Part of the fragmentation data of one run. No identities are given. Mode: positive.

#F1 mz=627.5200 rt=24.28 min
       m/z  INTENSITY
---------------------
   340.271        999
   341.288        672
   339.282        636
   627.525         88
   270.197         75
   269.202         69
   203.124         47
   204.140         34
   370.257         31
   314.251         29
   271.193         28
   313.326         27
   344.266         25
   171.076         23
   343.234         22
   609.437         22
   157.045         21
   394.360         20

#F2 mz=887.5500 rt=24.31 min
       m/z  INTENSITY
---------------------
   184.072        999
   627.522        359
   370.281        141
   340.290        131
   339.287        118
   185.076        103
   283.016         86
   626.515         83
   369.274         80
   270.229         78
   287.237         75
   343.257         74
   313.272         72
   314.274         65
   344.260         64
    95.085         62
   313.249         62
   315.236         58
   625.516         56
   341.297         52
   371.281         44
   759.378         42
    94.941         40
   206.901         40
   345.270         39
   523.368         38
   159.029         37
   816.319         36

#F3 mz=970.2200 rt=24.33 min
       m/z  INTENSITY
---------------------
   596.210        999
   594.163        638
   595.207        275
   953.093        179
   614.173        103
   612.195         77
   340.032         52
   613.312         43
   341.951         35

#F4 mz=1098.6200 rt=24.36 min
       m/z  INTENSITY
---------------------
   833.436        999
   857.430        421
   549.273        321
   289.090        118
  1081.579         96
   983.557         92
   909.475         84
   573.325         75
   793.504         73
   965.536         35
   741.395         35
   777.473         31
   759.501         27
   265.151         25
  1080.628         22
  1025.561         21
   609.355         21

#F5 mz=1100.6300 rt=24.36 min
       m/z  INTENSITY
---------------------
   835.453        999
   834.482        565
   859.453        424
   550.308        307
   858.494        199
  1083.613        171
   549.276        159
   833.474        143
   551.310        143
   911.503        120
   985.593        120
   289.113        111
   290.132         84
   795.506         74
   967.553         59
   794.477         58
  1082.557         56
   574.289         55
   779.527         52
   575.414         49
   984.616         44
   573.289         39
   778.498         35
   743.495         35
   910.546         34
   610.413         30
   494.324         30
   836.498         26

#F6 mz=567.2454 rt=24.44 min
       m/z  INTENSITY
---------------------
   550.156        999
   211.135        191
   321.985        160

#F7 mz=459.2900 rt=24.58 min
       m/z  INTENSITY
---------------------
   385.305        999
   403.232        873
   403.193        494
   233.149        308
   303.227        291
   402.225        287
   347.141        173
   339.287        105
   315.227        102
   171.137         95
   441.253         94
   298.309         75
   346.162         62
   199.168         59
   385.191         51
   375.241         50
   423.280         37
   270.277         35
   307.185         34
   421.275         32
   221.150         29
   291.076         29
   261.143         28
   431.309         28
   120.965         28
   191.142         24
   299.312         23
   413.298         20

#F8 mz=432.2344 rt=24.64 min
       m/z  INTENSITY
---------------------
   415.192        999
   414.265        450
   376.251        395
   311.281        333
   320.992        123
   375.219        112
   322.861        107
   396.408         90
   343.997         81
   413.275         80
   361.408         63
   385.234         48
   271.298         46
   316.276         41
   386.346         41
   362.275         40
   270.281         39
   345.232         37
   172.206         36
   312.336         35
   358.266         32
   171.130         32
   357.144         27
   143.093         27
   289.166         27
   371.094         26
   298.340         25
   374.352         24

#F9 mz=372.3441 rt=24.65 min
       m/z  INTENSITY
---------------------
   270.232        999
   129.018        423
   283.220        124
   271.229         43
   354.180         39
   355.208         39
   316.320         37
   356.128         28

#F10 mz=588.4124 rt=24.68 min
       m/z  INTENSITY
---------------------
   313.245        999
   314.245        768
   132.084        702
   571.374        253
   570.470        207
   392.286        177
   257.177         92
   532.366         80
   553.373         61
   258.200         60
   341.293         48
   327.237         48
   328.314         35
   342.254         34
   425.359         34
   552.464         29
   514.409         27
   299.294         26
   300.285         25
   332.340         25
   544.441         24
   441.407         21
   191.194         21
   396.398         20

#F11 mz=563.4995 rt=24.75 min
       m/z  INTENSITY
---------------------
   563.508        999
   251.189        241
   239.176        132
   265.241         78
   489.441         74
   545.414         65
   233.183         50
   225.146         41
   307.218         40
   507.369         36
   135.054         33
   339.253         29
   149.031         26
   137.072         22
   321.267         22
   237.172         20
   123.036         19
   313.222         19
   221.203         19
   151.080         18
   247.176         18
   121.051         16
   165.110         14
   527.441         13
   253.240         11
   475.246         10
   163.063         10
   193.116         10

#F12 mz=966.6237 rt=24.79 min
       m/z  INTENSITY
---------------------
   841.578        999
   897.633        983
   859.515        557
   785.484        517
   931.622        504
   803.487        440
   259.111        262
   639.442        234
   915.570        185
   819.505        152
   875.567        147
   747.443        142
   637.445        137
   948.685         92
   691.401         69
   903.725         62
   729.515         56
   545.318         52
   581.484         46
   781.483         44
   763.485         43
   527.282         42
   583.378         40
   930.659         39
   837.338         38
   842.794         36
   801.583         36
   541.314         36

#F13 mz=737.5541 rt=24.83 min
       m/z  INTENSITY
---------------------
   719.502        999
   475.265        671
   601.530        465
   263.206        430
   720.585        371
   552.502        293
   184.011        277
   301.210        191
   639.457        186
   729.289        142
   319.339        136
   245.161        134
   701.499        128
   473.342        123
   339.312        122
   265.242        119
   728.438        113
   681.530        110
   419.341        109
   455.210         98
   677.445         98
   303.234         96
   583.561         96
   550.500         93
   596.584         80
   703.609         76
   211.013         73
   527.540         72

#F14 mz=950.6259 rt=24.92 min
       m/z  INTENSITY
---------------------
   933.697        999
   932.617        515
   890.676        392
   821.473        204
   690.599        187
   915.675        176
   417.411        146
   765.478        133
   475.369        106
   476.277        105
   914.637        105
   826.722         91
   820.630         85
   636.453         80
   364.196         73
   875.571         70
   859.583         63
   291.231         60
   420.212         60
   708.412         58
   807.570         57
   419.273         54
   363.287         47
   709.514         46
   863.577         46
   681.463         44
   764.672         44
   906.878         42

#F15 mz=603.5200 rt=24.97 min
       m/z  INTENSITY
---------------------
   603.527        999
   346.269        461
   345.260        248
   347.266        213
   265.227        135
   290.201        114
   240.187        110
   239.165         94
   529.513         87
   289.202         84
   163.090         82
   314.249         74
   547.466         65
   272.217         64
   585.467         62
   528.486         54
   161.096         53
   319.260         53
   271.272         52
   164.097         51
   328.247         50
   189.105         50
   313.273         48
   320.243         46
   321.269         46
   263.209         45
   291.225         45
   341.271         44

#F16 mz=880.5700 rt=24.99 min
       m/z  INTENSITY
---------------------
   862.580        999
   621.558        518
   282.978        148
   863.667        129
   821.666         97
   844.544         90
   852.614         82
   392.366         75
   695.531         71
   622.615         70
   620.481         67
   184.057         66
   599.742         62
   601.580         52
   642.540         47
   750.482         45
   838.400         44
   820.690         43
   339.303         43
   854.318         42
   864.805         41
   801.496         40
   806.597         40
   834.662         37
   708.490         37
   807.406         37
   851.725         36
   639.571         36

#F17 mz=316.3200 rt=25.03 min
       m/z  INTENSITY
---------------------
   298.259        999
   297.255        306
   260.159         95
   270.311         88
   296.278         68
   106.082         34
   299.084         25

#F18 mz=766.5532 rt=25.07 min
       m/z  INTENSITY
---------------------
   749.519        999
   748.535        829
   184.013        659
   625.536        521
   766.551        411
   706.556        357
   626.591        119
   495.539        107
   482.345         97
   730.572         94
   731.655         89
   581.599         82
   668.666         77
   577.743         72
   521.458         66
   526.380         62
   707.575         62
   359.246         58
   732.630         57
   377.295         45
   693.525         43
   480.436         43
   493.464         42
   623.475         39
   705.545         38
   523.551         38
   720.524         36
   467.457         34

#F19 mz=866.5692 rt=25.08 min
       m/z  INTENSITY
---------------------
   184.072        999
   289.083        506
   290.087        283
   197.057         36
   104.106         30
   291.089         28
   185.075         22

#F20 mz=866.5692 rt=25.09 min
       m/z  INTENSITY
---------------------
   848.587        999
   681.577        211
   849.596        146
   183.979        103
   810.705         89
   830.542         86
   626.515         69
   725.646         63
   625.571         60
   607.635         57
   585.470         53
   831.469         38
   754.586         37
   822.609         36
   768.524         35
   506.303         32
   808.625         29
   600.401         29
   731.839         29
   807.543         25
   765.574         23
   810.095         23
   508.459         23
   570.354         22
   806.579         21
   505.296         21
   341.335         20
   283.095         20

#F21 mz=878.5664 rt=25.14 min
       m/z  INTENSITY
---------------------
   860.582        999
   594.366        239
   861.567        206
   693.301        181
   183.990        174
   842.607        167
   640.427        153
   570.432        141
   712.458        131
   510.386        128
   834.663         94
   843.640         92
   749.476         77
   848.982         72
   754.357         67
   554.576         66
   835.674         62
   618.678         57
   737.587         56
   824.676         52
   832.831         51
   748.757         48
   666.340         47
   610.443         44
   844.758         43
   790.060         43
   608.317         41
   603.601         40

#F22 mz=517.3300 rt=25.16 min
       m/z  INTENSITY
---------------------
   405.206        999
   404.204        663
   461.270        387
   348.141        178
   349.144        172
   460.266        115
   403.200        114
   347.138         52
   517.333         49

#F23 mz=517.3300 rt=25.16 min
       m/z  INTENSITY
---------------------
   460.309        999
   461.229        814
   459.369        145
   404.213         70
   405.203         49
   461.884         45

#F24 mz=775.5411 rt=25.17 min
       m/z  INTENSITY
---------------------
   184.072        999
   339.287        238
   195.136        199
   281.171        144
   185.076        131
   265.251         34
   299.859         24
   214.783         24
   568.095         24
   594.520         24
   526.402         22
   227.972         22
   203.246         21

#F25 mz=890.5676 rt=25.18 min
       m/z  INTENSITY
---------------------
   872.585        999
   630.550        158
   873.492        125
   631.594        124
   609.536        108
   855.534         97
   548.572         94
   854.772         91
   705.521         86
   506.330         77
   628.594         77
   566.504         70
   861.674         66
   505.339         61
   730.451         58
   283.015         54
   183.979         53
   629.568         51
   672.448         47
   846.673         47
   834.505         42
   761.363         41
   881.837         40
   259.099         39
   555.008         38
   817.539         37
   670.546         35
   611.358         35

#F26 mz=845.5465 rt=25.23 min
       m/z  INTENSITY
---------------------
   184.072        999
   269.224        239
   283.018        166
   261.035        131
   185.075        118
   287.234        115
   585.512        111
   189.161         95
   403.183         67
   245.226         59
   459.253         54
   407.491         52
   343.964         51
   121.100         49
   505.229         48
   464.115         47
   271.938         46
   351.901         45
   187.148         45
   258.992         45
   166.903         44
   190.994         42
   339.409         42
   291.860         41
   501.532         41
   190.824         41
    96.932         40
   467.107         40

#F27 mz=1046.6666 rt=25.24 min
       m/z  INTENSITY
---------------------
   272.277        999
  1028.602        936
  1029.837        541
   339.375        490
   987.598        309
   984.920        284
   917.644        277
   689.335        247
   300.196        242
   619.348        219
   957.707        212
   413.478        210
   686.544        197
  1008.577        185
   655.467        183
   805.449        180
   785.309        176
   717.086        176
   962.172        176
   873.438        168
   582.356        166
   254.205        151
   874.756        149
  1010.560        147
   780.622        145
   680.759        144
   536.986        143
   253.189        131

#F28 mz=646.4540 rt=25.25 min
       m/z  INTENSITY
---------------------
   132.083        999
   628.476        778
   629.470        744
   627.577        270
   637.463        200
   590.433        196
   611.209        182
   437.451        168
   184.063        136
   591.446        136
   419.691        112
   505.464        107
   392.276         95
   573.370         95
   617.049         83
   547.375         78
   610.272         75
   475.173         67
   572.439         65
   476.449         63
   583.910         59
   383.318         57
   553.510         56
   299.358         55
   483.417         52
   367.409         51
   566.179         50
   612.004         50

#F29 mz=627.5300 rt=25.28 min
       m/z  INTENSITY
---------------------
   341.262        999
   339.251        947
   627.538        930
   345.237        632
   342.254        420
   265.181        310
   340.240        205
   271.166        181
   343.265        168
   289.178        164
   610.234        155
   553.463        120
   321.220         93
   201.103         93
   163.069         87
   247.179         84
   203.105         83
   269.175         75
   175.070         72
   177.079         72
   571.438         70
   145.034         67
   327.244         66
   173.052         65
   609.409         65
   189.094         58
   371.256         56
   149.043         53

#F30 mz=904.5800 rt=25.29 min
       m/z  INTENSITY
---------------------
   887.709        999
   886.637        990
   868.709        122
   686.628        116
   876.684         90
   644.677         82
   848.704         72
   666.506         67
   738.557         58
   860.946         50
   745.582         50
   649.561         48
   875.657         48
   620.476         44
   385.469         44
   803.604         43
   646.516         42
   719.636         41
   622.238         39
   441.287         38
   705.823         37
   799.726         37
   341.385         36
   645.281         34
   270.285         32
   643.624         31
   693.241         30
   667.667         30

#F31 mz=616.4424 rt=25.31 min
       m/z  INTENSITY
---------------------
   328.260        999
   329.254        914
   327.257        586
   598.290        578
   607.685        424
   333.228        412
   599.320        377
   330.292        260
   265.203        209
   560.452        195
   581.515        170
   277.267        170
   541.555        154
   334.313        151
   573.436        129
   270.238        115
   345.315        112
   266.194        100
   271.213         99
   559.510         97
   279.272         97
   251.221         89
   341.316         82
   278.284         82
   542.571         81
   263.244         80
   515.403         79
   189.179         76

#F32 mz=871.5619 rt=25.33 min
       m/z  INTENSITY
---------------------
   283.017        999
   184.072        452
   611.540        347
   261.035        152
   589.510        136
   369.276         95
    95.085         87
   313.250         85
   295.238         81
   475.210         78
   343.260         77
   269.219         67
   575.263         60
   527.682         56
   674.536         55
   206.137         54
   515.512         54
   260.041         50
   161.117         50
   200.075         44

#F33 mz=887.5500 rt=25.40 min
       m/z  INTENSITY
---------------------
   184.072        999
   115.074        250
   627.529        197
   313.271        191
   371.290        185
   185.076         99
   315.266         96
   297.256         69
   283.017         60
   131.084         44
   133.100         37
   345.278         37
   199.148         34
    98.936         30
   576.559         30
   180.927         30
   693.050         29
   634.422         29
   758.183         29
   501.952         28
    95.949         27
   319.877         27
   366.877         26
   518.076         26
   404.836         26
   321.005         26
   346.118         25
   299.210         25

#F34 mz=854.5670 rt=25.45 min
       m/z  INTENSITY
---------------------
   836.584        999
   837.559        610
   577.535        548
   655.590        524
   579.661        293
   819.701        238
   184.056        222
   794.686        213
   669.576        202
   818.585        157
   767.565        145
   756.642        112
   846.817         86
   811.555         85
   725.692         75
   809.643         72
   259.153         70
   578.363         56
   463.169         56
   838.658         54
   589.400         53
   595.711         51
   563.456         48
   781.585         45
   668.636         45
   749.598         44
   805.248         44
   392.339         42

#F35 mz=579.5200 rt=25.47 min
       m/z  INTENSITY
---------------------
   579.513        999
   266.205        223
   265.212        179
   239.185        117
   240.178        116
   322.258         83
   267.217         71
   248.189         50
   321.240         50
   505.478         44
   504.516         43
   247.179         40
   323.267         37
   561.447         36
   523.385         31
   241.183         31
   135.061         21
   151.094         18
   165.114         17
   149.074         17
   137.080         16
   123.048         15
   136.035         12
   166.083         12
   222.184         12
   221.156         11
   249.299         11
   121.072         11

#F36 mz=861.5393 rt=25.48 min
       m/z  INTENSITY
---------------------
   283.017        999
   184.072        608
   284.020        284
   579.520        230
   285.022        210
   578.517         55
   185.076         50
   265.005         40
   601.502         37
    95.085         29
   265.252         24
   219.174         22
   133.085         20

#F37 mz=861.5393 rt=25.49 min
       m/z  INTENSITY
---------------------
   843.611        999
   282.952        764
   601.524        761
   844.624        602
   801.596        375
   579.547        365
   283.972        265
   825.597        183
   284.964        182
   600.574        156
   578.540        135
   676.638        129
   599.522        102
   509.484         91
   184.100         85
   577.523         76
   619.573         68
   508.448         66
   510.503         46
   743.536         45
   511.464         45
   703.525         37
   807.591         34
   265.081         32
   523.310         30
   720.469         28
   826.614         26
   537.446         25

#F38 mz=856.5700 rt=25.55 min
       m/z  INTENSITY
---------------------
   838.583        999
   839.566        198
   820.626        166
   184.012        154
   577.615         78
   837.755         61
   480.345         59
   821.664         52
   796.512         45
   671.599         43
   715.614         42
   597.513         41
   259.172         33
   657.551         32
   496.449         29
   465.314         29
   828.611         28
   482.431         28
   601.574         26
   283.072         24
   639.321         23
   599.521         22
   756.586         22

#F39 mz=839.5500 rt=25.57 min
       m/z  INTENSITY
---------------------
   654.573        999
   821.582        299
   579.509        186
   822.575        151
   653.616        115
   183.965         98
   820.643         78
   578.554         74
   626.624         69
   577.589         51
   804.703         47
   803.660         42
   698.591         27
   501.140         23
   823.266         22
   508.421         22
   741.719         20

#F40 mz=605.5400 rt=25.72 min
       m/z  INTENSITY
---------------------
   266.214        999
   265.205        993
   322.247        312
   530.525        245
   267.219        234
   321.243        228
   247.200        195
   248.202        171
   531.498        161
   323.264        108
   135.041         84
   149.070         76
   548.536         62
   587.466         52
   151.100         50
   163.087         50
   549.559         47
   165.102         47
   249.213         44
   136.052         44
   137.057         36
   150.069         35
   191.180         27
   164.077         27
   166.184         27
   152.061         27
   304.229         27
   153.075         26

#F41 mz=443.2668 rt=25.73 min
       m/z  INTENSITY
---------------------
   443.267        999
   387.205        800
   331.143        214
   298.309         54
   275.081         25
   386.194         19
   270.277         17

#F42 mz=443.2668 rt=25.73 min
       m/z  INTENSITY
---------------------
   387.225        999
   425.327         54
   388.228         38
   386.326         23
   331.156         21

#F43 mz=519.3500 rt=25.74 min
       m/z  INTENSITY
---------------------
   389.211        999
   388.208        702
   445.274        638
   463.284        593
   407.221        321
   444.270        279
   519.348        268
   406.218        238
   387.204        204
   462.280        201
   332.146        175
   333.150        136
   331.140         53
   443.267         48
   405.214         45
   501.334         33
   488.401         30
   483.372         26
   256.115         24

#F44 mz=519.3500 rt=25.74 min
       m/z  INTENSITY
---------------------
   462.312        999
   463.248        490
   461.386        150
   444.301        126
   500.340         74
   445.302         61
   406.246         45
   501.347         41
   388.224         27
   443.305         21
   463.926         20

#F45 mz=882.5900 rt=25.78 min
       m/z  INTENSITY
---------------------
   864.566        999
   622.560        303
   623.592        175
   283.097        138
   846.595        136
   286.969        123
   865.629        111
   184.118        103
   847.484         86
   577.594         65
   603.614         64
   600.498         63
   822.694         62
   854.063         56
   506.332         47
   791.528         46
   741.766         43
   840.208         42
   854.832         40
   873.083         39
   621.424         35
   625.557         35
   723.820         34
   510.440         33
   604.542         32
   281.072         31
   697.737         30
   781.431         29

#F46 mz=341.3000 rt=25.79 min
       m/z  INTENSITY
---------------------
   285.252        999
   267.239        460
    97.113        244
    95.084        218
   109.089        194
   123.071        166
    81.097        157
   111.092        149
   249.233        126
   137.095        109
   266.255        103
   151.089         58
   268.276         55
   116.044         53
   248.241         51
   125.075         47
   165.137         43
   284.198         40
   265.239         39
   296.311         37
   323.227         33
   179.164         31
    99.114         26
   312.268         25
   193.161         23
   135.054         22
   229.157         21
   247.204         21

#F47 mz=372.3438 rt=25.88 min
       m/z  INTENSITY
---------------------
   270.257        999
   129.011        452
   316.286         73
   298.305         32
   283.256         26
   354.302         22

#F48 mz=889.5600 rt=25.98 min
       m/z  INTENSITY
---------------------
   629.556        999
   628.566        330
   627.578        205
   871.632         95
   343.279         39
   342.300         39
   341.280         31
   344.281         29
   269.261         22

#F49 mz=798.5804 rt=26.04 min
       m/z  INTENSITY
---------------------
   613.524        999
   780.553        676
   599.513        242
   657.576        174
   184.010        143
   781.499        108
   460.330        105
   459.307         94
   762.536         86
   603.542         70
   407.226         69
   763.440         60
   409.358         42
   742.539         38
   558.410         33
   392.267         33
   639.582         23
   390.221         23

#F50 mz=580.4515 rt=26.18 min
       m/z  INTENSITY
---------------------
   270.277        999
   271.281        610
   580.453         75
   563.445         59
   281.136         57
   237.110         56
   141.053         44
   337.198         32
   209.116         32
   282.140         30
   469.247         29
   238.114         25
   338.202         23

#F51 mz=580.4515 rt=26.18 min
       m/z  INTENSITY
---------------------
   270.254        999
   271.262        675
   563.472        388
   525.295        243
   371.013        128
   562.496         82
   337.163         64
   338.227         46
   564.333         34

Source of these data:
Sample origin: Homo sapiens
Acquired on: LTQ Orbitrap Velos
Preparation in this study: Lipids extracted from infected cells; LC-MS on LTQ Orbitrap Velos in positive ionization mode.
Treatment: icSARS-CoV infection
Method: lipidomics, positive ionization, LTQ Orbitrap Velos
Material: cells
Strain: 2B4
Dose: MOI 5
Time: 60 h post-infection
Dataset: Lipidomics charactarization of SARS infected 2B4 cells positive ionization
